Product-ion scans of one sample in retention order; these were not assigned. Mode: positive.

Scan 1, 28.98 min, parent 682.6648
183.9364 / 9
264.3076 / 23
345.3136 / 16
350.3540 / 12
364.2132 / 21
441.3882 / 35
458.3797 / 100
502.4672 / 27
520.6066 / 9
548.4252 / 31
549.5670 / 9
595.0271 / 12
625.4027 / 10
626.4619 / 41
627.4575 / 14
636.4731 / 12
664.5145 / 91
665.5234 / 95

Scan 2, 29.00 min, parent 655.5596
145.0161 / 9
185.0779 / 10
201.1270 / 11
203.1164 / 19
215.1104 / 12
267.2161 / 16
297.2185 / 18
315.2095 / 13
341.2728 / 54
342.3026 / 9
353.2502 / 10
369.3070 / 65
371.2768 / 72
581.4761 / 10
599.3619 / 29
637.4091 / 30
638.3436 / 33
655.5667 / 100

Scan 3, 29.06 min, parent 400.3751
129.0431 / 30
298.3148 / 94
382.3210 / 7
400.3801 / 100

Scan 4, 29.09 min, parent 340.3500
304.2815 / 54
305.2812 / 9
322.2949 / 100
323.2855 / 18

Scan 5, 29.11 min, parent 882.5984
184.0823 / 13
283.0071 / 25
544.3248 / 14
607.2458 / 9
621.5749 / 10
622.5433 / 62
623.5214 / 13
683.7997 / 9
701.4451 / 14
702.5521 / 8
781.3593 / 9
795.5921 / 37
822.8323 / 7
823.6747 / 7
836.6440 / 10
847.5527 / 9
864.5920 / 100
865.4437 / 16

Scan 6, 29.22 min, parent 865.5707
463.2715 / 6
505.3136 / 11
605.6370 / 21
627.6965 / 6
654.6486 / 38
666.5690 / 14
669.5616 / 6
679.6448 / 10
680.6501 / 100
764.5419 / 11
767.4969 / 7
805.6648 / 7
819.6244 / 14
821.8456 / 7
829.5356 / 13
830.5646 / 8
847.6726 / 82
848.6775 / 39

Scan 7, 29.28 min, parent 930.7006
286.8666 / 23
298.3409 / 11
602.3632 / 8
638.5164 / 18
659.4758 / 9
667.7074 / 8
670.6149 / 27
705.5823 / 9
764.7687 / 7
815.6313 / 8
838.6276 / 15
852.6375 / 12
888.5776 / 9
894.7260 / 10
895.7365 / 8
902.2928 / 16
912.6444 / 100
913.7234 / 17

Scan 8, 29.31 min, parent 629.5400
271.2138 / 8
289.2314 / 5
341.2917 / 100
342.2837 / 26
343.2870 / 14
345.2697 / 19

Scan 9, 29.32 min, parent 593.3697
253.2319 / 5
265.2072 / 7
267.2373 / 6
298.2373 / 19
299.3517 / 8
321.2887 / 5
362.3031 / 7
459.4012 / 13
481.2653 / 6
519.2740 / 21
536.5129 / 13
537.3505 / 100
547.4446 / 35
557.4935 / 8
574.7744 / 14
575.4971 / 71
576.2108 / 24
585.0865 / 23

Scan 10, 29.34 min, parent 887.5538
282.9642 / 66
605.5648 / 29
627.5441 / 100
645.6038 / 6
869.6006 / 7

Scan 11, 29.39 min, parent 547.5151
210.1532 / 100
227.1765 / 33
530.5109 / 83

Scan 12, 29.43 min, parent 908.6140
227.1193 / 13
255.1926 / 27
282.9792 / 27
327.1661 / 10
522.2521 / 9
570.5117 / 10
626.4901 / 16
647.6033 / 14
648.6248 / 100
650.6373 / 43
709.6617 / 10
732.2738 / 10
848.5573 / 14
864.4644 / 10
873.3075 / 37
879.6732 / 17
890.6648 / 61
891.5858 / 46

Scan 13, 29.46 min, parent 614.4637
203.0973 / 11
269.2344 / 18
270.1959 / 13
275.0565 / 17
327.2376 / 56
328.3025 / 28
358.1837 / 8
481.2658 / 33
502.2987 / 7
513.4614 / 12
527.3981 / 7
557.4209 / 8
558.3336 / 33
579.3808 / 19
595.6505 / 12
596.3857 / 75
597.3655 / 100
597.9816 / 9

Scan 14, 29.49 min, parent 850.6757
457.2872 / 7
513.3585 / 99
651.5588 / 100
665.5801 / 7
749.5587 / 5
832.6752 / 14

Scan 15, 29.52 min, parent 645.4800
132.0581 / 47
184.0584 / 18
233.2068 / 9
287.3010 / 8
341.2975 / 16
342.3629 / 13
359.4288 / 11
360.3582 / 9
419.2321 / 7
475.4284 / 10
585.4411 / 7
589.4409 / 26
590.4139 / 7
609.2603 / 12
610.4573 / 8
627.4633 / 100
628.5027 / 36
637.2188 / 9

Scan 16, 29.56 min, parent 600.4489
269.1939 / 6
270.3061 / 8
271.2623 / 6
313.2750 / 100
314.2649 / 41
513.3920 / 19
544.3475 / 13
581.5832 / 4
582.4037 / 20
583.5405 / 18

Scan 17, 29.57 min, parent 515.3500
457.3747 / 14
458.3146 / 100
459.2511 / 62

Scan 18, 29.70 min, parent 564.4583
265.1143 / 7
270.2552 / 100
316.3094 / 10
332.3099 / 4
423.4043 / 5
508.4215 / 28
546.4432 / 31

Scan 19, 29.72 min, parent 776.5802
184.0085 / 54
577.5597 / 58
591.5660 / 100
758.5866 / 54

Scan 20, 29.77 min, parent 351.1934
225.1371 / 13
239.0481 / 6
281.1409 / 56
295.1209 / 100
333.2054 / 30
335.2649 / 7

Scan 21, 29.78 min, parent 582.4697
298.2726 / 68
299.2296 / 7
316.2950 / 58
354.3235 / 6
372.3036 / 100
373.3035 / 65
456.3358 / 5
526.2720 / 10
564.4601 / 64
565.4439 / 9

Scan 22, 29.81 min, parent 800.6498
183.9961 / 63
194.9427 / 6
464.3771 / 10
482.3704 / 8
580.3907 / 29
601.5516 / 10
606.4842 / 9
615.5641 / 19
620.4416 / 20
628.5591 / 11
659.6309 / 5
764.4947 / 11
766.6147 / 4
782.5930 / 100
783.6104 / 7

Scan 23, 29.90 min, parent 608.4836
298.2790 / 100
337.1576 / 5
552.3843 / 4
590.5009 / 27

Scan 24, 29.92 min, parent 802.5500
183.9814 / 19
203.0409 / 6
219.1006 / 100
220.0797 / 46
603.5373 / 90
617.5095 / 25
729.4208 / 11
783.7624 / 7
784.6242 / 53
785.4877 / 47

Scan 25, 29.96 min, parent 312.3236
95.1315 / 9
125.1590 / 8
200.0223 / 8
214.2068 / 8
220.2501 / 9
228.2048 / 11
238.1386 / 24
239.1694 / 21
241.1592 / 11
256.2245 / 32
257.1407 / 13
266.2676 / 8
270.1817 / 13
276.2965 / 9
277.3046 / 22
284.2605 / 9
294.2202 / 100
295.2395 / 52

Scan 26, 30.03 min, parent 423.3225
311.1302 / 6
339.2203 / 9
367.2234 / 100
395.2841 / 9
404.4621 / 5
405.3087 / 37
406.3349 / 5
408.2593 / 33

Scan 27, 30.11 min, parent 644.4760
132.0604 / 48
191.1243 / 10
285.2250 / 16
303.1960 / 13
341.3476 / 40
342.3792 / 10
355.3856 / 28
356.3389 / 13
359.2834 / 36
360.3255 / 11
585.4595 / 11
588.4567 / 39
589.4012 / 18
598.6105 / 23
609.3892 / 23
625.4356 / 14
626.5016 / 100
627.4567 / 91

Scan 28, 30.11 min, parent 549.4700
219.1727 / 9
220.1760 / 7
270.2772 / 28
271.2805 / 24
305.2096 / 1
306.2124 / 2
549.4667 / 100

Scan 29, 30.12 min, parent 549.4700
219.1287 / 11
220.1284 / 7
270.2518 / 53
271.2491 / 48
305.1992 / 5
306.1790 / 5
493.3670 / 15
531.4167 / 6
532.5032 / 3
549.4702 / 100

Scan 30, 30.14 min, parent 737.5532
184.0169 / 100
184.9716 / 13
263.2049 / 18
475.3511 / 10
482.3741 / 7
483.3529 / 12
496.3364 / 22
497.3357 / 27
552.5695 / 11
578.5858 / 6
596.6867 / 11
601.5879 / 8
639.5595 / 10
681.4880 / 15
691.6511 / 8
701.4418 / 8
719.5942 / 58
720.5004 / 22

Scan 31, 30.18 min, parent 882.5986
183.9973 / 13
283.0302 / 21
287.0340 / 7
600.7365 / 13
621.6981 / 9
622.5295 / 58
623.5941 / 9
627.6351 / 11
683.6215 / 17
701.3943 / 7
744.6774 / 7
784.7028 / 9
795.5800 / 25
824.6027 / 17
846.5865 / 12
864.5685 / 100
865.5787 / 11
874.7377 / 8

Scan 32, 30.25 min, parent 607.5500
248.2119 / 4
265.2069 / 18
266.2123 / 20
267.2133 / 14
268.2344 / 8
298.2704 / 100
322.2496 / 6
337.1727 / 6
341.2770 / 4
342.2981 / 6
532.5434 / 4
533.5483 / 5
551.2846 / 32
589.4727 / 10
590.5098 / 30

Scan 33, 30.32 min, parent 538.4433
298.2775 / 14
520.4534 / 100
521.4011 / 34
538.4470 / 67

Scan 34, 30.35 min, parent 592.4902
298.2584 / 100
299.2642 / 10
321.1665 / 18
574.4935 / 44
575.4190 / 14

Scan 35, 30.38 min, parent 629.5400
267.2224 / 5
271.2158 / 9
289.2474 / 6
341.2820 / 100
342.2792 / 40
343.2801 / 19
345.2630 / 22

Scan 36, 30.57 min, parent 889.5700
282.9707 / 24
284.0379 / 9
299.0704 / 5
505.2326 / 40
605.5128 / 5
607.6772 / 10
627.6348 / 12
628.6266 / 22
629.5793 / 100
630.5123 / 4
853.7478 / 5
871.5504 / 34
872.4859 / 10

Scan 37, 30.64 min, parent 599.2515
225.1635 / 27
269.1771 / 5
313.2490 / 73
339.9532 / 16
543.3300 / 9
580.6464 / 5
582.1255 / 100

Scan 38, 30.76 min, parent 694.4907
184.0246 / 21
337.3031 / 5
607.4199 / 100
638.4035 / 26
676.5161 / 21
677.4656 / 8

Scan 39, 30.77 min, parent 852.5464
184.0005 / 71
578.5462 / 5
579.5394 / 4
652.6940 / 6
653.5638 / 100
667.5870 / 10
833.7014 / 7
834.6335 / 44

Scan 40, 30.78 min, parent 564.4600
240.0086 / 3
254.1996 / 3
265.0787 / 5
270.2255 / 52
321.1634 / 2
332.2682 / 3
508.3829 / 47
509.0731 / 3
528.3179 / 8
546.4351 / 17
547.3995 / 3
564.4523 / 100

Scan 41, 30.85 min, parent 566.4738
295.1524 / 13
298.2830 / 87
316.2845 / 18
356.2312 / 7
510.3890 / 11
530.3948 / 7
548.4730 / 100
549.4518 / 19

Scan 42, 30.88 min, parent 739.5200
184.0310 / 8
211.0482 / 5
247.2006 / 6
265.1989 / 19
303.2453 / 13
321.3479 / 8
375.3421 / 5
376.2534 / 9
401.2985 / 8
419.2338 / 8
457.3270 / 6
475.3572 / 10
598.5662 / 9
599.5052 / 6
603.6525 / 26
721.5306 / 27
722.5438 / 4
739.5234 / 100

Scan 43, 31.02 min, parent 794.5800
184.0162 / 100
387.2900 / 8
390.2661 / 13
408.3692 / 16
457.3221 / 11
495.5389 / 8
521.5026 / 17
523.4974 / 32
549.5367 / 15
607.5887 / 41
608.6008 / 13
609.5771 / 72
653.5786 / 42
654.6434 / 8
735.6464 / 11
759.4739 / 9
776.5671 / 88
777.5532 / 21

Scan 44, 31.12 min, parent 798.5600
184.0254 / 16
459.2796 / 10
460.2587 / 10
496.3165 / 6
599.5357 / 11
613.5636 / 22
780.5953 / 100

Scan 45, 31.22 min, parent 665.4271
591.4100 / 11
609.3813 / 47
647.4747 / 100

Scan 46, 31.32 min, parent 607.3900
265.2091 / 8
266.2022 / 8
267.2213 / 4
495.2745 / 7
551.3386 / 100

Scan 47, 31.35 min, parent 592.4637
183.9915 / 2
265.1523 / 2
298.2546 / 32
321.1541 / 8
480.2478 / 2
515.3891 / 1
533.3199 / 2
535.2978 / 2
536.3127 / 7
574.4683 / 19
575.1967 / 5
592.4716 / 100

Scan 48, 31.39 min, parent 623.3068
267.2080 / 21
321.9839 / 10
511.2727 / 10
567.3608 / 100
606.1989 / 40

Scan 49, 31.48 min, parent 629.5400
267.1990 / 5
271.1999 / 9
289.2143 / 6
341.2745 / 100
342.2760 / 48
343.2719 / 23
345.2428 / 22
611.5400 / 6

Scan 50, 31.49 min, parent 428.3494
123.0889 / 5
185.0942 / 5
243.0121 / 14
270.2109 / 10
288.2124 / 74
298.9684 / 100
309.3694 / 10
311.2823 / 18
316.3232 / 8
318.9696 / 7
340.9675 / 22
355.1708 / 92
372.2304 / 8
410.3276 / 36
411.2707 / 30

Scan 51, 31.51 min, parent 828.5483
184.0048 / 69
627.6077 / 5
628.6038 / 10
629.5665 / 100
643.5839 / 16
810.6344 / 22

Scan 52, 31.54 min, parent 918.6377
399.1613 / 9
455.2427 / 10
511.3356 / 23
565.2070 / 92
567.4227 / 5
621.2589 / 100
623.4372 / 6
677.2662 / 71
678.0377 / 4
733.2736 / 18

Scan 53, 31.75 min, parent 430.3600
244.0896 / 8
300.1601 / 31
301.1136 / 43
311.2641 / 100
312.2896 / 4
319.0138 / 7
320.8586 / 17
328.2747 / 4
341.0277 / 6
342.0183 / 12
343.0546 / 6
355.1626 / 11
356.1985 / 41
357.1553 / 62
374.2808 / 4
412.4587 / 27
413.2366 / 29

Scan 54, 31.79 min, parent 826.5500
95.0850 / 4
102.0544 / 7
120.9655 / 4
184.0722 / 100
222.0123 / 25
341.3026 / 26
605.5459 / 8
627.5302 / 20

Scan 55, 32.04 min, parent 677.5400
184.0719 / 100
185.0755 / 27
186.0762 / 12

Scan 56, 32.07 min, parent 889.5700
94.1036 / 5
95.0844 / 7
110.9828 / 5
120.9650 / 8
184.0719 / 91
185.0754 / 8
211.8099 / 5
263.7753 / 5
265.0073 / 8
283.0169 / 100
284.0201 / 28
285.0211 / 11
385.2687 / 12
407.2514 / 11
505.2253 / 24
607.5546 / 13
769.2891 / 6
775.1592 / 6

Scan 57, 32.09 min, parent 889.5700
282.9966 / 18
284.0316 / 4
285.0500 / 8
341.3833 / 5
505.2535 / 40
607.5645 / 7
627.6261 / 15
628.5414 / 19
629.5564 / 100
690.7642 / 8
704.6499 / 5
830.6207 / 5
845.6938 / 5
853.7640 / 6
871.6314 / 41
872.6074 / 14
881.1652 / 7

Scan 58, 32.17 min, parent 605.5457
135.0343 / 2
137.0748 / 2
149.0493 / 2
151.0671 / 2
165.1146 / 2
247.1726 / 6
249.1990 / 2
265.1956 / 33
266.2951 / 1
267.2245 / 12
321.2460 / 7
341.2975 / 4
531.4827 / 6
549.3513 / 8
587.4116 / 2
605.5543 / 100

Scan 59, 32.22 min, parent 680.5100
162.0656 / 7
168.8276 / 7
184.0722 / 100
184.8983 / 5
185.0761 / 26
186.0766 / 12
194.0749 / 7
357.2478 / 7

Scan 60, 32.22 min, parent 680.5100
184.0062 / 100
185.0023 / 31
185.9942 / 14
624.3965 / 11

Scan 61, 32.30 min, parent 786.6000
183.9794 / 100
522.3971 / 4
601.4977 / 24
645.4967 / 17
768.5274 / 31
769.4683 / 5

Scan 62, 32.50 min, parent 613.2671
239.1852 / 40
339.9873 / 15
596.1738 / 100

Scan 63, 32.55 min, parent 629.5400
267.2036 / 4
271.1965 / 9
289.1839 / 6
341.2646 / 100
342.2533 / 48
343.2717 / 25
345.2481 / 22
573.4237 / 4
611.5173 / 6

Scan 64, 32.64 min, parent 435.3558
98.9440 / 28
113.0674 / 9
119.0688 / 8
211.0419 / 15
229.1206 / 4
298.3178 / 5
314.2783 / 8
320.9623 / 4
323.1046 / 100
361.2246 / 5
365.2547 / 4
379.1876 / 90
380.1210 / 5
393.3403 / 9
399.2058 / 5
407.3466 / 12
417.3021 / 39
418.3517 / 6

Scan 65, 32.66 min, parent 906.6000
184.0374 / 8
283.0292 / 10
522.3312 / 8
605.9266 / 9
645.4761 / 13
646.5754 / 60
649.2350 / 8
707.7012 / 9
727.5191 / 8
805.4996 / 12
808.6740 / 9
819.5145 / 15
821.7554 / 12
846.5408 / 15
847.5118 / 10
850.6355 / 12
888.6778 / 100
889.5899 / 25

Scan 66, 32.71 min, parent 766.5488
183.9803 / 100
364.2363 / 4
377.3023 / 4
403.2465 / 9
581.5064 / 4
625.5282 / 40
706.4702 / 5
748.5419 / 17
749.5071 / 13

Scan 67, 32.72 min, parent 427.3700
128.9888 / 9
185.0829 / 46
203.0737 / 16
269.1494 / 70
287.1957 / 11
297.2057 / 24
315.2104 / 100

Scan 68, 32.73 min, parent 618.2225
259.2318 / 8
277.2126 / 17
280.2052 / 17
298.2917 / 10
339.3717 / 9
341.2749 / 100
342.3866 / 22
455.4998 / 9
544.4116 / 9
558.4457 / 11
561.6058 / 18
562.3730 / 53
574.6553 / 15
582.5457 / 15
583.4374 / 10
599.5743 / 54
600.5933 / 64
601.3508 / 49

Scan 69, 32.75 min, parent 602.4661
263.2843 / 8
265.2188 / 11
313.2886 / 12
314.2649 / 13
319.3081 / 7
320.2998 / 5
341.3440 / 5
342.3556 / 9
345.3667 / 7
476.3800 / 7
515.4318 / 6
528.5123 / 6
545.4297 / 6
546.3824 / 18
567.4452 / 9
570.4933 / 100
584.3974 / 25
585.3989 / 16

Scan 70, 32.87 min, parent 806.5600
184.0354 / 100
185.0194 / 18
185.9876 / 6
605.5974 / 9
606.5911 / 16
607.5826 / 67
621.6160 / 11
788.6217 / 18

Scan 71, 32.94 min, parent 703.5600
184.0268 / 100
185.0092 / 28
186.0324 / 12
685.5457 / 16

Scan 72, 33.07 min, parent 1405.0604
701.5640 / 66
704.5408 / 74
718.5540 / 10
887.5742 / 100

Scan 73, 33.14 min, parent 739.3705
184.0171 / 15
365.4114 / 5
680.4930 / 10
722.3311 / 100

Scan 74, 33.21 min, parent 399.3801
97.1253 / 8
111.1126 / 12
119.0451 / 6
125.0878 / 7
139.0979 / 6
195.2288 / 5
199.0590 / 13
209.1813 / 7
223.1974 / 5
255.1352 / 9
299.1438 / 100
307.2855 / 11
309.2911 / 6
325.3109 / 10
343.1049 / 72
344.0259 / 6
353.3395 / 6
381.3323 / 48

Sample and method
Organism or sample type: Homo sapiens
Instrument: LTQ Orbitrap Velos
Preparation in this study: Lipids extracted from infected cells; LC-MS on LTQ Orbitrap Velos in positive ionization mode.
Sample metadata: treatment: icSARS-CoV delta ORF6 mutant infection; dose: MOI 5; material: cells; strain: 2B4; time: 12 h post-infection; method: lipidomics, positive ionization, LTQ Orbitrap Velos
Project: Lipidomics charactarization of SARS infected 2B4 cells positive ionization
